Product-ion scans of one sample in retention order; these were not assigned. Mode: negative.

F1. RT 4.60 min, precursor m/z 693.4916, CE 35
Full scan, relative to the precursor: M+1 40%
strong (>30%): 99.096 114.900 224.057 308.724 453.327 578.718 607.886 629.523 647.525 678.612

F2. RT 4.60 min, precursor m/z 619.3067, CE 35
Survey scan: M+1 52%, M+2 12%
strong (>30%): 100.933 158.975
medium (5-30%): 113.071 115.920 548.621 573.346

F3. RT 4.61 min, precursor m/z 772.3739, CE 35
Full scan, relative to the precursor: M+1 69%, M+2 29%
strong (>30%): 100.933 115.920 158.974 462.284 594.380 726.475
medium (5-30%): 132.828 142.872 166.020 324.031

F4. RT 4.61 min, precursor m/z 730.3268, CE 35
strong (>30%): 100.933 158.976 462.288 552.338 594.386 684.437
medium (5-30%): 82.014 229.078 305.958 312.171

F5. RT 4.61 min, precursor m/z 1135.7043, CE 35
strong (>30%): 1135.707
medium (5-30%): 173.059 383.991 491.656 612.252 1021.925 1048.264 1049.719 1084.584 1124.407

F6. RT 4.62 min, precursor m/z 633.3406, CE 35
strong (>30%): 81.976 250.917 349.046 358.886 427.844 430.695 557.836

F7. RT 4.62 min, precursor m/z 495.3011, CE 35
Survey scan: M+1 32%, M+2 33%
strong (>30%): 135.106 136.829 155.934 182.099 271.806 307.287 316.816 415.675 475.181 476.548

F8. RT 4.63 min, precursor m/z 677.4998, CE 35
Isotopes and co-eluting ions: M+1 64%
strong (>30%): 173.407
medium (5-30%): 87.255 102.634 122.147 136.617 180.663 196.754 234.454 299.332 415.119

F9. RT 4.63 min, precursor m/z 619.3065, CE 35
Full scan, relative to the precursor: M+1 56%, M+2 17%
strong (>30%): 100.933 101.933 102.931 115.920 145.167 158.975 159.975 233.883

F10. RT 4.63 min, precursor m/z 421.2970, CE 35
strong (>30%): 89.024 148.956 221.904 254.050 357.281 374.333 374.986 390.967 411.878 416.042

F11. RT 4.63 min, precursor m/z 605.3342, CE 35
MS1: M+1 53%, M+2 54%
strong (>30%): 100.933 115.920 158.975
medium (5-30%): 107.863 112.113 112.985 128.829 364.103 501.446 542.956

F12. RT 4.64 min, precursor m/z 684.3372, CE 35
strong (>30%): 96.092 100.933 112.985 169.863 179.956 182.100 250.106 285.685 330.818 506.320

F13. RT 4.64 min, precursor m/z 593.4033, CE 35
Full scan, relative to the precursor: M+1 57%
strong (>30%): 74.986 86.001 100.989 110.109 186.200 228.817 276.948 433.336 480.833

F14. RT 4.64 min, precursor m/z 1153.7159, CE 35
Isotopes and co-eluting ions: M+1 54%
strong (>30%): 310.335 372.163 373.407 396.702 703.476 840.893 865.526 1153.717
medium (5-30%): 244.017 290.979

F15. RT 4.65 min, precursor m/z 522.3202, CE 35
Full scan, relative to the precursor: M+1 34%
strong (>30%): 173.404
medium (5-30%): 92.751 109.086 123.352 145.411 164.217 173.413 208.347 350.239 454.207

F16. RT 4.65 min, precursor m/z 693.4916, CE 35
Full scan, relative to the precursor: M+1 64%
strong (>30%): 104.967 125.160 148.164 160.928 209.023 453.871 469.682 647.533

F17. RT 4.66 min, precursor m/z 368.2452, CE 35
strong (>30%): 199.044 224.076 296.096 324.091
medium (5-30%): 82.883 112.998 156.997 251.997 252.107 263.198

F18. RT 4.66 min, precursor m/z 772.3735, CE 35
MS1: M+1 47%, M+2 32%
strong (>30%): 100.933 115.920 158.974 281.246 312.001 313.718 462.285 594.381 726.478
medium (5-30%): 247.756

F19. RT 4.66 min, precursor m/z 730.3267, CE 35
strong (>30%): 100.934 117.864 150.972 158.975 339.092 340.380 462.284 552.337 594.382 684.436

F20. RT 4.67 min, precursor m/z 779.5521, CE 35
strong (>30%): 168.042 664.058 719.529
medium (5-30%): 92.876 103.043 267.116 344.978 363.658 724.297

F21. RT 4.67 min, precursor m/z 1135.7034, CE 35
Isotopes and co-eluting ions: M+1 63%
strong (>30%): 630.451 1135.704
medium (5-30%): 196.148 248.314 258.852 260.246 869.768

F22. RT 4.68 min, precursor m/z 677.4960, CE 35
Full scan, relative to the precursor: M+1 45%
strong (>30%): 105.072 106.960 132.051 139.150 316.194 345.093

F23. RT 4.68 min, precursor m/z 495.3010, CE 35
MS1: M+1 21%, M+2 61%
strong (>30%): 88.105 102.956 118.992 138.966 281.863 317.050

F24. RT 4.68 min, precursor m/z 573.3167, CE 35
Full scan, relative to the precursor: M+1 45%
strong (>30%): 112.985
medium (5-30%): 142.966 266.955 529.483

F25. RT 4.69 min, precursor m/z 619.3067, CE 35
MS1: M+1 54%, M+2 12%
strong (>30%): 100.933 115.920 158.974
medium (5-30%): 125.115 296.854 499.989
weak (<5%): 89.877

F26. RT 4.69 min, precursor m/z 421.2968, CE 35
strong (>30%): 89.024 95.067 148.956 216.944 357.282
medium (5-30%): 76.929 156.836 186.169

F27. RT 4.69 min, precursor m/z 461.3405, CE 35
strong (>30%): 461.341
medium (5-30%): 381.394 426.234

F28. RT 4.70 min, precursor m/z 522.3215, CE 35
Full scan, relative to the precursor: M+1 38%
strong (>30%): 155.824 160.850 168.810 212.991 255.243 367.878 374.167 424.068 447.166 484.162

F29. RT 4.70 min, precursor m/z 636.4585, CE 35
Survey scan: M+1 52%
strong (>30%): 576.438
medium (5-30%): 82.975 137.075 186.021 384.376 409.226 601.576

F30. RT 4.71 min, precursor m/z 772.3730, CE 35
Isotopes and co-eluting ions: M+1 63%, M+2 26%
strong (>30%): 100.933 115.920 158.974 291.246 462.283 577.935 594.381 676.174 726.478
medium (5-30%): 282.711

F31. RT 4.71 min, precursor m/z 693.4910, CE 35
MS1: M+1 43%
strong (>30%): 105.091 128.922 136.950 290.823 342.671 511.598 617.541 642.943

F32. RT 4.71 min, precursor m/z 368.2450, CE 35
strong (>30%): 224.076 296.096 324.091
medium (5-30%): 117.910 134.157 152.138 183.050 199.044 206.768 268.065

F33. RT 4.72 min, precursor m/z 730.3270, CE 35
strong (>30%): 100.934 158.976 462.288 552.339 594.386 684.436
medium (5-30%): 112.986 245.281 461.294 545.309

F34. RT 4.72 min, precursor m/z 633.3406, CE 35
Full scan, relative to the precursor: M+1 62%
strong (>30%): 253.873 372.134 387.040 425.859 572.235

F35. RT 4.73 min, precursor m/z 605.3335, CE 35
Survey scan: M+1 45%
strong (>30%): 100.933 115.920 158.975
medium (5-30%): 176.130 266.923 279.902 323.773 347.708 438.181 549.305

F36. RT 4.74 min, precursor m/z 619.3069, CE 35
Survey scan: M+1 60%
strong (>30%): 100.933 115.920 117.893 158.975 230.941 368.799 428.330 468.107

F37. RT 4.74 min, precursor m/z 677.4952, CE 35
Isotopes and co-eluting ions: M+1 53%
strong (>30%): 119.071 144.111 205.886 212.119 283.854 291.891 445.054 521.520

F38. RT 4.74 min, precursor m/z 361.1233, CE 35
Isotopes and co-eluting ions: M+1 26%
strong (>30%): 61.988
medium (5-30%): 80.897 120.024 128.074 250.170 289.757 333.074 356.021

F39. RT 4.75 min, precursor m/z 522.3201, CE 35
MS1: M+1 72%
strong (>30%): 92.997 324.671 357.904 371.796 424.901 464.033

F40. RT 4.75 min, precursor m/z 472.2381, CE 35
strong (>30%): 71.050 84.053 125.035 131.858 142.827 150.929 190.831 236.779 363.079 432.805

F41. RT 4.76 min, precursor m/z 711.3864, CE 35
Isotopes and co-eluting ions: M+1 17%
strong (>30%): 100.933 158.969 158.976
medium (5-30%): 81.887 83.931 137.962 290.997 365.089 414.257 545.388

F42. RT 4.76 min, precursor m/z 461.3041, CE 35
strong (>30%): 461.304
medium (5-30%): 68.892 80.060 93.971 161.185 178.063 446.338 454.104

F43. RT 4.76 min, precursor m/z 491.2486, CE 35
strong (>30%): 100.933 115.920 158.975
medium (5-30%): 113.977 297.003 331.265 331.398 344.666 378.410 445.351

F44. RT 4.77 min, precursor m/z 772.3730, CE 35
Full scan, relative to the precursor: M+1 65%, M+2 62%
strong (>30%): 100.933 115.920 158.974 462.283 594.380 726.478
medium (5-30%): 142.841 178.798 255.987 462.243

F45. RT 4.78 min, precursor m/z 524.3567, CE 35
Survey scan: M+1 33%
strong (>30%): 92.859 111.964 117.085 153.809 189.024 191.806 299.182 418.432 514.056

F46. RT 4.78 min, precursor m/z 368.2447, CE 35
strong (>30%): 199.044 224.076 296.097 324.091
medium (5-30%): 165.874 285.822

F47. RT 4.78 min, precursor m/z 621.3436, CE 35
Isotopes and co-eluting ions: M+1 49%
strong (>30%): 100.933 115.920 158.974
medium (5-30%): 137.920 181.219 256.126 299.314 492.223

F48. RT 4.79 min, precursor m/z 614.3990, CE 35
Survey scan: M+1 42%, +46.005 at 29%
strong (>30%): 81.915 87.024 123.935 166.183 186.949 305.241 371.747

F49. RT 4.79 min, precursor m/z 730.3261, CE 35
strong (>30%): 100.933 158.975 462.288 552.339 594.385 684.437
medium (5-30%): 115.920 185.124 375.239 706.987

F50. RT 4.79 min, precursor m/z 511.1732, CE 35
strong (>30%): 102.956 238.931 315.061 333.072 465.168
medium (5-30%): 105.040 129.911 238.848 238.870

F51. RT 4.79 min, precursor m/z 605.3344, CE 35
strong (>30%): 100.933 115.920 158.974
medium (5-30%): 151.824 277.218 327.291 364.230

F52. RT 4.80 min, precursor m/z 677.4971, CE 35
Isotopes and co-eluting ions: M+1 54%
strong (>30%): 80.885 181.051 194.892 271.174 284.172 516.809 650.032 672.871

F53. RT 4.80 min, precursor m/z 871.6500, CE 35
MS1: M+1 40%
strong (>30%): 811.629
medium (5-30%): 93.903 159.208 163.992 213.153 278.863 296.185 687.843 784.951

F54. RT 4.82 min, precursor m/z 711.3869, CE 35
strong (>30%): 93.929 100.934 112.986 158.975 400.426

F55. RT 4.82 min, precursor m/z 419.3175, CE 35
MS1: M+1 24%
strong (>30%): 89.024 148.956 210.826 289.934 357.282 375.273
medium (5-30%): 125.166 177.218 277.708 347.656

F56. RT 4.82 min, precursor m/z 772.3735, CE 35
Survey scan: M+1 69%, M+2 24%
strong (>30%): 100.933 115.920 158.974 345.408 462.284 594.381 726.477
medium (5-30%): 120.832 129.066 262.808

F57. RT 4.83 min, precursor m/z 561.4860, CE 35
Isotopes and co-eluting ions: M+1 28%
strong (>30%): 112.985 561.487
medium (5-30%): 73.931 84.006 102.957 210.841 235.863 383.118 526.396 536.878

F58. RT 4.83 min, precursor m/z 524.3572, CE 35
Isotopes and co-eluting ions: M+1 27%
strong (>30%): 103.867 199.062 250.151 259.972 389.813

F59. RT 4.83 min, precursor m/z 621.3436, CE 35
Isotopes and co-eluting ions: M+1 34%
strong (>30%): 100.933 115.920 158.975
medium (5-30%): 106.084 161.098 218.814 402.897 459.508 557.523 613.648

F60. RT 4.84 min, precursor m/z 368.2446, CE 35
strong (>30%): 224.076 296.097 324.092
medium (5-30%): 65.051 147.860 181.034 196.924 199.044 268.066

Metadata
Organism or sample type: Homo sapiens
MS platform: Obitrap ID-X Tribrid
Run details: time: 2-10 days (fresh, pre-placement); decomposition stage: Fresh; material: tibial bone; method: HILIC, negative ESI, metabolomics; clinical group: deceased body donor
Data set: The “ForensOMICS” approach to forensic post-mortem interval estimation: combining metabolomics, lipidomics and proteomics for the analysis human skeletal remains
